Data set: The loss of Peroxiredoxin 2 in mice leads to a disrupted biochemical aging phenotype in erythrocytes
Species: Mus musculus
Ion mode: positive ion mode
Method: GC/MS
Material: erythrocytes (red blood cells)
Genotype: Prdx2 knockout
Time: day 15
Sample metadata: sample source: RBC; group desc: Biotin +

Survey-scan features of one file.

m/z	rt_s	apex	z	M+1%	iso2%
229.9	181	9.3e4	-	-	-
204.8	182	9.9e4	-	-	-
265.2	182	7.0e4	1	31	-
215.3	183	1.2e5	-	-	-
202.2	183	1.0e5	-	-	-
202.7	183	7.4e4	-	-	-
211.1	183	6.0e4	-	-	-
217.2	183	2.5e5	-	-	-
209.1	183	1.2e5	-	-	-
169.8	184	8.3e4	-	-	-
256.1	184	1.3e5	-	-	-
112.7	185	1.1e5	-	-	-
68.2	185	9.5e4	-	-	-
161.9	185	7.1e4	-	-	-
205.8	185	7.7e4	-	-	-
127.3	185	6.5e4	-	-	-
123.0	185	6.1e4	-	-	-
185.4	186	1.2e5	-	-	-
67.2	186	6.3e4	-	-	-
122.2	186	8.4e4	-	-	-
206.5	186	2.3e5	-	-	-
166.2	186	2.0e5	1	21	-
158.2	186	6.8e4	-	-	-
165.4	186	6.3e4	-	-	-
142.0	187	1.2e5	-	-	-
160.1	187	7.0e4	-	-	-
128.1	187	2.3e5	-	-	-
141.6	187	1.0e5	-	-	-
142.3	187	8.9e4	-	-	-
88.5	187	7.1e4	-	-	-
177.2	188	7.0e4	-	-	-
104.2	188	1.1e5	-	-	-
150.4	188	2.0e5	-	-	-
152.1	188	1.9e5	-	-	-
150.1	188	1.2e5	-	-	-
65.3	188	7.9e4	-	-	-
104.0	188	6.3e4	-	-	-
114.5	189	6.7e4	-	-	-
282.2	190	1.1e5	-	-	-
133.1	190	2.3e5	-	-	-
150.2	190	1.9e5	-	-	-
92.1	190	9.0e4	-	-	-
280.4	190	7.6e4	-	-	-
122.1	190	6.6e4	-	-	-
79.1	191	2.6e5	-	-	-
95.0	191	2.4e5	-	-	-
115.0	191	2.2e5	-	-	-
182.1	191	2.2e5	-	-	-
67.0	191	2.0e5	-	-	-
139.0	191	1.9e5	1	9	28
137.1	191	1.8e5	-	-	-
65.2	191	1.8e5	-	-	-
51.1	191	1.7e5	-	-	-
103.0	191	1.5e5	-	-	-
94.1	191	1.3e5	-	-	-
144.0	191	1.1e5	-	-	-
205.1	191	9.0e4	-	-	-
123.0	191	8.6e4	-	-	-
121.9	191	7.3e4	-	-	-
118.4	191	6.5e4	-	-	-
120.9	191	6.5e4	-	-	-
109.0	191	6.1e4	-	-	-
138.1	191	6.0e4	-	-	-
143.1	191	8.1e4	-	-	-
107.0	191	7.6e4	-	-	-
91.7	191	6.8e4	-	-	-
136.2	191	6.3e4	-	-	-
91.1	191	6.2e4	-	-	-
130.8	191	2.1e5	-	-	-
89.1	191	7.6e4	-	-	-
283.2	192	7.5e4	-	-	-
176.2	192	6.7e4	-	-	-
131.4	192	6.1e4	-	-	-
243.2	193	5.8e4	-	-	-
206.5	193	1.3e5	-	-	-
92.8	193	6.2e4	-	-	-
86.1	194	1.9e5	-	-	-
148.9	194	1.1e5	-	-	-
132.5	194	6.3e4	-	-	-
99.3	194	8.7e4	-	-	-
51.0	194	8.2e4	-	-	-
102.9	194	6.0e4	-	-	-
205.5	194	5.9e4	-	-	-
119.3	195	6.3e4	-	-	-
66.0	195	1.4e5	-	-	-
63.2	196	7.4e4	-	-	-
115.1	196	6.2e4	-	-	-
170.0	196	1.2e5	-	-	-
206.0	196	9.2e4	-	-	-
280.6	196	8.0e4	-	-	-
149.1	197	1.9e5	-	-	-
51.1	197	7.6e4	-	-	-
129.1	197	6.8e4	-	-	-
158.3	197	6.0e4	-	-	-
117.1	197	1.9e5	-	-	-
83.1	197	1.1e5	-	-	-
145.8	197	6.5e4	-	-	-
115.9	197	1.3e5	-	-	-
145.0	198	1.3e5	-	-	-
115.0	198	1.3e5	-	-	-
88.2	198	1.2e5	-	-	-
68.4	198	1.0e5	-	-	-
54.1	198	8.0e4	-	-	-
203.7	198	7.8e4	-	-	-
113.9	198	6.3e4	-	-	-
146.2	198	9.7e4	-	-	-
87.1	198	6.7e4	-	-	-
60.1	198	5.8e4	-	-	-
89.9	198	6.3e4	-	-	-
204.2	198	1.8e5	-	-	-
196.2	198	7.0e4	-	-	-
176.1	198	5.8e4	-	-	-
102.1	200	7.0e4	-	-	-
70.7	200	6.9e4	-	-	-
99.1	201	1.9e5	-	-	-
118.3	201	5.8e4	-	-	-
104.2	201	8.3e4	-	-	-
283.2	201	8.1e4	-	-	-
186.7	202	6.9e4	-	-	-
242.0	202	5.8e4	-	-	-
133.2	202	2.2e5	-	-	-
66.9	202	2.0e5	-	-	-
52.1	202	1.7e5	-	-	-
130.2	202	1.6e5	-	-	-
113.2	202	1.5e5	-	-	-
132.1	202	1.4e5	-	-	-
78.9	202	6.6e4	-	-	-
187.3	202	1.6e5	-	-	-
119.2	202	6.8e4	-	-	-
51.2	202	6.6e4	-	-	-
206.3	202	1.1e5	-	-	-
170.0	202	9.0e4	-	-	-
209.4	202	7.4e4	-	-	-
84.9	203	9.8e4	-	-	-
84.1	203	2.0e5	-	-	-
98.5	204	6.9e4	-	-	-
237.2	204	7.1e4	-	-	-
99.1	204	2.1e5	-	-	-
132.1	204	1.5e5	-	-	-
88.1	204	1.1e5	-	-	-
128.0	204	1.1e5	-	-	-
155.5	204	9.1e4	-	-	-
113.1	204	7.8e4	-	-	-
53.2	204	1.4e5	-	-	-
141.0	204	1.4e5	-	-	-
62.0	204	1.0e5	-	-	-
98.1	204	9.9e4	-	-	-
89.2	204	8.3e4	-	-	-
128.6	204	7.2e4	-	-	-
96.9	204	6.2e4	-	-	-
141.4	205	2.2e5	-	-	-
280.7	205	1.4e5	-	-	-
66.8	205	8.0e4	-	-	-
65.2	205	7.9e4	-	-	-
186.9	205	8.9e4	-	-	-
281.9	205	6.0e4	-	-	-
267.1	205	8.3e4	1	20	-
177.0	205	6.6e4	-	-	-
93.1	206	8.6e4	-	-	-
145.8	206	9.6e4	-	-	-
98.0	206	7.0e4	-	-	-
128.1	206	1.3e5	-	-	-
157.4	206	1.2e5	-	-	-
142.3	207	7.9e4	-	-	-
173.7	207	9.0e4	-	-	-
265.1	208	7.5e4	-	-	-
205.2	209	9.2e4	-	-	-
78.0	209	6.9e4	-	-	-
79.0	209	2.2e5	-	-	-
66.0	209	1.2e5	-	-	-
81.2	209	7.0e4	-	-	-
132.1	209	2.6e5	-	-	-
158.2	209	2.5e5	-	-	-
103.0	209	1.8e5	-	-	-
187.2	209	1.3e5	-	-	-
144.0	209	1.2e5	-	-	-
128.2	209	9.6e4	-	-	-
82.8	209	8.1e4	-	-	-
104.0	209	7.2e4	-	-	-
159.1	209	7.1e4	-	-	-
169.3	209	7.0e4	-	-	-
84.1	210	2.2e5	-	-	-
170.3	210	2.2e5	-	-	-
97.0	210	1.2e5	-	-	-
237.2	210	7.8e4	-	-	-
80.4	210	7.7e4	-	-	-
161.2	210	7.5e4	-	-	-
61.4	210	7.3e4	-	-	-
127.4	210	6.6e4	-	-	-
89.1	210	6.4e4	-	-	-
95.1	210	6.1e4	-	-	-
128.7	210	5.9e4	-	-	-
267.2	210	1.1e5	-	-	-
111.1	211	1.1e5	-	-	-
53.1	211	9.1e4	-	-	-
52.0	211	8.9e4	-	-	-
221.1	211	7.2e4	-	-	-
119.3	211	6.8e4	-	-	-
178.2	212	1.7e5	1	21	29
148.7	212	1.2e5	-	-	-
